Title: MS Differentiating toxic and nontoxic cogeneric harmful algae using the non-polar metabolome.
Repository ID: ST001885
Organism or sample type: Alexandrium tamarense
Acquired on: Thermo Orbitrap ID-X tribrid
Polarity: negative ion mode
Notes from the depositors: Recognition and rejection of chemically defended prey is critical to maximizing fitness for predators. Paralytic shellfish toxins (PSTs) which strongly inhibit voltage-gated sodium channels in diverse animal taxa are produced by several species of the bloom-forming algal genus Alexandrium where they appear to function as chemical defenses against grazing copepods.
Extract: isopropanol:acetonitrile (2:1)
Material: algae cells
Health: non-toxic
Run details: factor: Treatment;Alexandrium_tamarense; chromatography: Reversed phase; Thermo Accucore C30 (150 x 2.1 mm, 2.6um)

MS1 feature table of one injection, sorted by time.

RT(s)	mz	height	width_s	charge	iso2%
208	863.451	7.8e4	5	-	-
209	865.408	3.9e5	5	1	19
209	812.467	1.5e5	4	-	-
209	1600.046	1.4e5	3	-	-
209	713.485	1.4e5	4	-	-
209	191.498	1.3e5	5	-	-
209	777.252	1.2e5	5	-	-
209	753.979	1.2e5	5	-	-
209	1604.069	1.1e5	3	-	-
209	759.490	2.4e5	5	-	-
209	763.467	1.7e5	6	1	-
209	1015.529	1.3e5	8	1	-
209	760.481	1.2e5	4	-	-
209	794.479	9.9e4	3	-	-
210	834.474	3.8e5	7	1	-
210	173.435	3.2e5	4	-	-
210	1553.956	2.7e5	6	1	73
210	1602.059	1.8e5	4	-	-
210	854.600	1.5e5	4	-	-
210	1632.069	1.3e5	4	1	-
210	1632.004	1.2e5	3	-	-
210	1445.059	1.2e5	3	-	-
210	771.546	2.7e5	4	-	-
210	809.490	2.2e5	5	-	-
210	772.559	1.2e5	4	-	-
210	812.485	1.1e5	4	-	-
210	805.503	9.8e4	4	-	-
211	833.554	4.3e5	6	1	-
211	836.573	3.9e5	7	1	-
211	730.475	2.7e5	4	1	-
211	793.475	1.8e5	5	-	-
211	225.008	1.7e5	6	-	-
211	705.471	1.4e5	4	-	-
211	724.573	1.3e5	5	1	-
211	763.501	9.9e4	3	-	-
211	1850.888	8.3e4	6	-	-
212	999.498	3.7e5	3	1	31
212	1027.566	3.0e5	3	1	29
212	1366.977	2.9e5	3	1	41
212	1557.992	9.5e4	2	-	-
212	794.506	3.9e5	3	1	-
212	717.495	2.4e5	15	1	-
212	883.627	1.1e5	2	-	-
212	1551.065	1.0e5	2	1	-
213	957.580	3.4e5	4	1	-
213	877.580	1.6e5	5	-	-
213	1694.093	8.9e4	2	-	-
213	625.422	1.3e5	3	-	-
214	894.588	3.3e5	5	1	35
214	1495.060	1.1e5	4	1	46
214	487.020	1.0e5	18	-	-
215	972.604	4.2e5	6	1	19
215	839.532	3.1e5	6	1	19
215	813.480	2.8e5	2	-	-
215	467.422	1.4e5	4	1	-
215	806.562	1.3e5	6	-	-
215	313.079	7.7e4	3	-	-
215	1634.192	4.0e5	4	1	51
215	933.580	1.7e5	4	1	19
215	1651.118	8.5e4	4	1	59
216	842.561	1.5e5	5	1	-
216	739.500	1.3e5	8	-	-
216	732.489	1.1e5	4	-	-
217	731.487	3.3e5	5	1	-
217	805.559	2.7e5	5	-	-
217	793.505	2.6e5	9	-	-
217	743.487	2.3e5	5	1	-
217	537.018	7.8e4	16	-	-
217	1629.129	1.6e5	4	1	67
217	1741.138	9.8e4	2	1	87
218	666.495	2.9e5	8	1	-
218	499.431	8.8e4	4	-	-
218	1499.087	8.6e4	3	1	-
218	473.005	7.9e4	15	-	-
218	1725.199	7.6e4	4	1	81
218	1606.031	1.1e5	3	1	41
218	930.632	9.4e4	5	1	-
218	351.008	8.4e4	7	-	-
218	483.009	7.8e4	11	-	-
219	999.498	4.2e5	4	1	24
219	864.546	3.7e5	5	-	-
219	759.482	3.6e5	4	1	33
219	804.584	3.5e5	4	1	-
219	910.536	2.9e5	4	1	-
219	905.544	2.3e5	4	1	-
219	949.506	2.0e5	6	1	-
219	701.500	1.6e5	14	-	-
219	660.461	1.3e5	4	1	-
219	949.533	1.2e5	6	1	-
219	1521.073	8.1e4	4	1	62
219	1633.080	7.9e4	2	1	-
219	883.488	4.5e5	3	1	14
219	806.543	3.5e5	5	1	-
219	786.530	1.9e5	4	1	-
219	902.586	1.4e5	4	1	-
219	1590.093	1.4e5	4	1	48
219	786.501	1.3e5	3	-	-
219	696.542	1.2e5	4	1	-
219	1617.140	1.1e5	4	1	72
219	951.599	1.1e5	3	-	-
219	789.529	1.0e5	4	-	-
219	391.001	9.6e4	15	-	-
219	1748.108	9.3e4	3	1	-
220	933.567	3.1e5	4	1	-
220	1259.701	2.5e5	4	1	29
220	801.516	2.0e5	3	1	-
220	662.500	1.1e5	4	-	-
220	1051.490	1.0e5	4	1	-
220	813.548	8.3e4	3	-	-
220	433.263	1.4e5	4	-	-
220	455.014	1.1e5	16	-	-
220	218.989	9.7e4	11	-	-
220	907.590	9.3e4	4	-	-
220	821.554	9.2e4	5	-	-
220	882.562	8.5e4	3	1	-
220	501.036	8.4e4	14	-	-
220	440.998	7.5e4	14	-	-
221	1045.576	1.7e5	4	1	-
221	862.567	1.3e5	3	1	-
222	867.530	2.8e5	5	1	-
222	897.643	1.5e5	5	1	-
222	958.611	1.3e5	6	-	-
222	308.998	1.2e5	14	-	-
222	913.498	8.4e4	3	-	-
222	703.458	4.2e5	3	1	-
222	983.595	3.4e5	4	1	-
222	815.453	1.9e5	4	1	-
222	746.469	1.5e5	4	-	-
222	845.542	1.2e5	3	-	-
222	693.429	1.2e5	3	-	-
222	159.975	1.1e5	8	-	-
222	455.422	1.1e5	4	-	-
222	241.011	8.3e4	12	-	-
222	822.560	8.0e4	7	-	-
223	299.099	3.1e5	11	-	-
223	795.527	1.6e5	4	1	-
223	345.104	1.5e5	11	-	-
223	355.019	1.4e5	14	-	-
223	788.530	9.0e4	6	-	-
223	601.029	8.9e4	17	-	-
223	242.987	8.8e4	13	-	-
223	513.465	8.3e4	6	-	-
223	337.029	7.8e4	13	-	-
223	778.493	7.6e4	7	-	-
223	268.986	7.6e4	16	-	-
223	863.601	3.8e5	6	1	-
223	686.476	1.8e5	6	1	-
223	367.264	1.3e5	3	-	-
223	291.008	1.1e5	15	-	-
223	419.032	9.2e4	12	-	-
223	811.497	8.1e4	10	1	-
224	695.526	1.1e5	4	-	-
224	368.999	9.1e4	14	-	-
224	664.516	8.3e4	12	-	-
224	174.956	7.6e4	11	-	-
224	823.569	3.2e5	7	1	18
224	902.637	2.1e5	6	1	-
224	842.579	2.0e5	6	1	-
224	1125.653	1.5e5	4	1	-
224	907.489	1.3e5	3	-	-
224	259.002	1.2e5	13	-	-
224	783.482	9.7e4	2	-	-
224	923.555	8.5e4	3	-	-
225	1035.496	3.1e5	3	1	-
225	861.499	2.7e5	3	1	-
225	1043.561	2.0e5	4	1	-
225	1161.636	1.9e5	4	1	28
225	293.176	1.4e5	11	-	-
225	1027.566	1.3e5	3	1	-
225	1307.639	1.3e5	3	1	-
225	963.549	1.2e5	4	1	-
225	968.684	1.1e5	7	1	-
225	276.992	8.0e4	12	-	-
225	1071.633	3.7e5	4	1	18
225	906.632	3.1e5	3	1	21
225	933.504	2.1e5	3	1	-
225	789.516	2.1e5	4	1	-
225	933.539	1.9e5	5	1	-
225	809.498	1.7e5	3	1	-
225	808.558	1.0e5	4	-	-
225	715.500	9.3e4	4	-	-
225	688.516	7.9e4	2	-	-
226	793.503	4.3e5	3	1	33
226	794.488	2.7e5	2	1	-
226	635.453	2.4e5	4	1	-
226	816.519	2.3e5	4	1	-
226	882.610	1.8e5	4	1	-
226	341.004	1.3e5	18	-	-
226	323.013	1.1e5	14	-	-
226	670.482	1.0e5	4	-	-
226	606.473	9.2e4	3	-	-
226	815.532	8.2e4	4	1	86
226	320.998	7.9e4	15	-	-
227	699.465	2.4e5	3	1	-
227	727.500	1.8e5	4	1	-
227	905.544	1.4e5	6	1	-
227	1165.636	1.0e5	2	-	-
227	226.995	1.0e5	14	-	-
227	649.422	9.9e4	3	-	-
227	911.482	8.9e4	3	-	-
227	830.535	8.7e4	5	-	-
228	705.489	1.8e5	4	1	-
228	765.516	9.2e4	4	1	-
228	1759.193	8.2e4	2	-	-
228	878.556	7.8e4	2	-	-
228	1897.245	1.9e5	6	1	61
228	1713.183	1.3e5	8	-	-
229	173.435	1.6e5	27	-	-
229	999.498	1.1e5	4	1	-
229	837.652	1.3e5	6	-	-
229	851.624	1.2e5	6	-	-
229	1635.167	1.0e5	4	-	-
229	838.643	7.6e4	5	-	-
230	852.638	7.9e4	5	-	-
230	784.574	2.6e5	7	1	14
230	784.564	1.4e5	6	1	26
231	1636.166	7.5e4	5	-	-
232	1679.193	1.8e5	4	1	70
232	1468.090	1.0e5	4	-	-
232	1520.093	8.4e4	6	-	-
232	719.487	4.3e5	6	1	17
232	1714.185	8.8e4	8	-	-
232	847.521	8.3e4	4	-	-
232	716.487	7.7e4	6	-	-
233	846.529	2.8e5	4	1	-
233	1544.161	1.2e5	4	1	71
233	785.577	9.4e4	2	-	-
233	1546.101	1.6e5	5	1	-
233	742.503	1.6e5	5	-	-
233	1505.071	1.3e5	4	1	63
233	1712.181	1.2e5	4	-	-
233	746.542	7.9e4	3	-	-
234	753.516	8.6e4	4	-	-
234	985.504	8.4e4	3	-	-
234	585.328	2.5e5	6	1	-
234	796.530	2.4e5	3	1	-
234	756.518	1.1e5	3	-	-
235	875.562	9.6e4	3	-	-
235	1093.570	9.1e4	6	-	-
235	972.627	3.1e5	4	1	-
235	765.483	2.9e5	3	-	-
235	669.450	2.4e5	17	1	-
235	837.585	1.9e5	4	1	-
235	1552.069	1.5e5	2	1	34
235	749.480	1.4e5	3	1	-
236	772.558	4.1e5	4	1	11
236	1615.129	3.8e5	3	1	46
236	811.475	2.5e5	3	1	60
236	745.511	2.0e5	3	1	69
236	1487.982	1.6e5	3	1	-
236	631.334	1.2e5	5	-	-
236	1074.593	1.1e5	4	1	-
236	1330.980	8.7e4	2	-	-
236	586.484	8.6e4	3	-	-
237	843.412	1.7e5	3	-	-
237	1624.114	1.6e5	3	1	42
237	1682.996	1.4e5	3	-	-
237	861.517	1.1e5	7	1	-
237	746.467	1.0e5	3	-	-
237	674.476	8.8e4	6	-	-
237	862.627	7.7e4	3	1	-
237	469.402	7.7e4	2	-	-
237	1092.567	1.1e5	6	-	-
237	622.460	8.2e4	4	-	-
238	929.525	4.0e5	3	1	-
238	878.528	2.5e5	3	1	-
238	1433.002	2.1e5	2	1	-
238	863.530	2.0e5	4	1	-
238	975.515	2.0e5	2	1	-
238	1665.998	1.8e5	4	1	73
238	793.514	1.3e5	4	-	-
238	1742.050	9.2e4	3	1	-
238	1780.146	2.7e5	3	1	74
238	871.558	2.3e5	3	1	-
238	1013.514	1.7e5	4	1	-
238	1459.017	1.2e5	2	1	-
238	1738.042	1.1e5	3	1	96
238	1040.901	1.1e5	3	-	-
238	800.569	9.4e4	4	-	-
238	887.533	7.7e4	5	-	-
239	772.513	3.9e5	4	1	-
239	996.658	2.9e5	5	1	-
239	1654.053	1.8e5	4	1	79
239	970.510	1.5e5	4	1	-
239	1167.927	1.3e5	3	1	-
239	173.436	1.3e5	4	-	-
239	1123.664	1.3e5	4	1	-
239	933.575	1.1e5	4	1	-
239	981.488	1.1e5	5	1	-
239	481.013	9.3e4	7	-	-
239	495.029	7.8e4	12	-	-
239	191.020	7.8e4	5	-	-
239	367.003	7.6e4	6	-	-
239	821.542	4.6e5	4	1	-
239	1567.092	2.7e5	4	1	53
239	231.932	2.0e5	6	-	-
239	1684.005	1.3e5	6	1	-
239	1077.599	1.1e5	5	-	-
239	597.452	1.0e5	4	-	-
240	1756.053	1.8e5	3	1	99
240	951.507	1.2e5	6	1	-
240	750.552	8.8e4	3	-	-
240	351.008	8.8e4	7	-	-
240	988.519	4.3e5	4	1	-
240	883.848	3.1e5	3	1	28
240	486.428	2.1e5	6	1	-
240	786.529	1.3e5	4	-	-
240	1265.983	1.3e5	74	1	-
240	909.580	1.1e5	4	1	-
240	864.546	1.1e5	4	-	-
240	717.495	8.9e4	5	-	-
240	909.535	7.9e4	3	1	-
240	715.500	7.5e4	6	-	-
241	1409.958	3.7e5	4	1	54
241	784.574	3.4e5	4	1	17
241	649.449	2.5e5	4	1	-
241	911.482	2.4e5	3	1	-
241	159.975	1.5e5	12	-	-
241	712.492	9.7e4	4	1	-
242	917.544	2.8e5	6	1	16
242	1638.130	1.6e5	3	1	55
242	949.570	1.2e5	3	1	-
242	914.597	9.2e4	4	1	-
242	401.005	9.0e4	13	-	-
242	537.426	4.0e5	4	1	-
242	765.483	3.8e5	2	1	-
242	1621.187	1.2e5	4	-	-
242	700.492	1.2e5	5	1	-
242	850.569	1.2e5	3	-	-
242	194.989	9.5e4	11	-	-
242	835.569	7.5e4	6	-	-
243	839.514	2.8e5	4	1	-
243	761.498	1.2e5	4	-	-
243	719.466	1.1e5	13	-	-
243	1548.120	9.1e4	3	1	-
243	798.574	3.7e5	4	1	-
243	1644.188	2.8e5	4	1	58
243	156.981	8.8e4	9	-	-
243	1667.176	8.3e4	4	-	-
244	1712.187	2.0e5	4	1	62
244	1003.583	1.8e5	5	1	-
244	1622.190	1.6e5	5	1	46
244	1479.091	1.5e5	4	1	49
244	970.527	1.3e5	9	-	-
244	1041.545	1.1e5	8	1	-
244	885.504	1.0e5	4	1	-
244	1547.090	9.9e4	3	-	-
244	561.419	9.0e4	3	-	-
244	724.480	1.5e5	6	1	-
244	815.496	1.4e5	4	-	-
244	549.526	1.4e5	4	1	-
244	925.567	9.1e4	5	-	-
245	957.565	9.3e4	7	1	-
245	368.999	7.5e4	10	-	-
245	1617.115	9.8e4	3	-	-
245	1221.783	8.8e4	5	1	-
246	882.559	1.8e5	4	1	-
246	912.582	2.3e5	9	1	-
246	969.524	1.5e5	7	-	-
246	816.499	1.1e5	4	-	-
246	701.500	9.9e4	3	-	-
246	337.029	9.8e4	30	-	-
246	1048.504	9.7e4	4	1	-
246	1074.593	9.6e4	3	-	-
246	1593.109	9.5e4	3	-	-
246	796.595	9.0e4	5	-	-
246	929.490	8.9e4	3	-	-
246	236.996	7.8e4	23	-	-
247	873.537	4.1e5	3	1	14
247	861.502	3.1e5	5	1	-
247	775.496	2.7e5	4	1	-
247	915.513	1.3e5	4	1	-
247	731.489	1.1e5	4	-	-
247	933.575	9.9e4	3	1	-
247	399.009	7.7e4	5	-	-
248	971.503	4.4e5	3	1	-
248	1009.591	3.0e5	3	1	18
248	495.454	2.4e5	5	1	-
248	750.496	1.7e5	3	1	-
248	991.581	1.2e5	7	1	-
248	732.494	1.0e5	4	-	-
248	1059.555	9.8e4	3	1	-
248	845.467	9.5e4	5	1	-
248	935.554	8.6e4	4	1	-
248	579.026	8.5e4	10	-	-
248	577.031	7.7e4	3	-	-
249	733.502	3.5e5	5	1	-
249	767.532	2.5e5	4	1	-
249	1059.592	1.5e5	4	1	39
249	1460.049	1.1e5	4	1	-
249	1571.053	9.4e4	2	1	63
249	852.548	7.8e4	4	1	-
249	1034.525	2.1e5	4	1	-
249	814.525	1.4e5	4	-	-
249	632.489	1.3e5	4	1	-
249	332.998	8.6e4	18	-	-
249	254.987	7.8e4	11	-	-
250	936.515	3.6e5	5	1	-
250	1600.077	2.3e5	3	1	48
250	776.532	1.8e5	4	1	-
